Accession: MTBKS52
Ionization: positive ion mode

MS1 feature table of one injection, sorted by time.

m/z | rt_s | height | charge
694.706 | 1029 | 3.9e1 | -
399.313 | 1029 | 3.8e1 | -
546.499 | 1029 | 3.3e1 | -
719.720 | 1029 | 2.5e1 | -
477.405 | 1029 | 1.6e1 | -
551.534 | 1030 | 4.4e1 | -
689.663 | 1030 | 3.2e1 | -
714.683 | 1030 | 3.1e1 | -
731.500 | 1030 | 2.9e1 | -
527.534 | 1030 | 2.2e1 | -
637.644 | 1030 | 4.1e1 | -
767.538 | 1030 | 3.6e1 | -
696.655 | 1030 | 3.2e1 | -
844.654 | 1030 | 3.1e1 | -
667.589 | 1030 | 3.0e1 | -
535.495 | 1030 | 2.9e1 | -
103.958 | 1030 | 2.8e1 | -
845.644 | 1030 | 2.0e1 | -
543.453 | 1030 | 1.8e1 | -
723.515 | 1030 | 1.7e1 | -
358.272 | 1030 | 1.1e1 | -
534.496 | 1031 | 3.7e1 | -
537.517 | 1031 | 3.7e1 | -
570.457 | 1031 | 2.9e1 | -
559.491 | 1031 | 2.8e1 | -
774.567 | 1031 | 2.2e1 | -
545.488 | 1031 | 2.0e1 | -
639.664 | 1031 | 2.0e1 | -
601.534 | 1031 | 4.4e1 | -
682.669 | 1031 | 4.1e1 | -
539.536 | 1031 | 3.1e1 | -
519.470 | 1031 | 2.4e1 | -
273.175 | 1031 | 2.3e1 | -
732.492 | 1031 | 2.0e1 | -
105.957 | 1031 | 1.2e1 | -
772.648 | 1031 | 1.2e1 | -
588.541 | 1032 | 5.2e1 | -
554.570 | 1032 | 4.5e1 | -
651.653 | 1032 | 4.3e1 | -
712.672 | 1032 | 2.7e1 | -
